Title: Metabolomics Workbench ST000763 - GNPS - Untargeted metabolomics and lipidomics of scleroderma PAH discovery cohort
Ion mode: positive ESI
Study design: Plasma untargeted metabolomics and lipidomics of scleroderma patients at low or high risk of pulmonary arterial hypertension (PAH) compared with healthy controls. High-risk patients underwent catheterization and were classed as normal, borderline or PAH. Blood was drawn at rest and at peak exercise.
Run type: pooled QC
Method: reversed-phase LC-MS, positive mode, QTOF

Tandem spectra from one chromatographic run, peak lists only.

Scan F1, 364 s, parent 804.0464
784.6248 39
784.5864 188
783.6328 39
783.5734 875
782.5747 538
603.5417 111
219.1729 41
185.0762 82
184.0713 999
124.9986 39
123.0950 31

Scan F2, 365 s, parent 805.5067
803.9710 21
787.6147 65
782.5914 27
782.5635 71
746.4867 131
745.4757 41
732.5685 28
718.5999 24
622.4929 110
621.4941 31
184.0734 999

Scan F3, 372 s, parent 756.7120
185.0787 59
184.0734 999
125.0001 31

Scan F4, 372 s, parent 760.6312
758.1447 57
186.0777 233
185.0761 494
184.0730 999
124.9998 62
86.0976 24

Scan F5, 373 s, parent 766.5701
766.5638 999
758.5717 623
625.5114 595
624.5091 81
623.5002 42
581.5427 89
580.5392 28
184.0736 190

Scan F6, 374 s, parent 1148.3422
1148.3386 222
781.5587 88
780.5488 999
759.5690 76
758.5716 560
721.4769 86
597.4866 57
184.0729 76

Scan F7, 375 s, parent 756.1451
185.0796 64
184.0745 999

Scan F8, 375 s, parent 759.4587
757.1480 72
497.3426 21
496.3365 20
185.0761 351
184.0731 999
125.0004 69
86.0984 30

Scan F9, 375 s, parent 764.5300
764.5330 703
623.5024 573
579.5342 999

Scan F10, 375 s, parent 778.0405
778.0459 999
759.5889 42
758.5537 28
665.2844 26
664.2618 33
649.9304 45
649.4306 65
640.2774 26
623.5024 51
579.5482 25
576.5197 6
575.5024 24
503.3459 26
503.3250 11
502.3300 233
490.8054 17
479.3304 11
478.3281 173
443.2565 38
319.1935 18
184.0945 10
184.0757 43
162.9511 13

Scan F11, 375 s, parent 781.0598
761.5721 38
760.5837 43
760.5594 97
759.5733 216
758.5671 197
722.4913 165
722.4639 94
721.4741 934
598.4875 237
597.4907 999
576.5028 38
575.4981 256
465.2393 91
184.0740 315
146.9819 129

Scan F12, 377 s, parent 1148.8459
1148.8472 528
781.5497 885
780.5556 716
780.5222 61
760.5598 28
759.5784 323
759.5431 55
758.5666 999
597.4617 61
184.0720 215
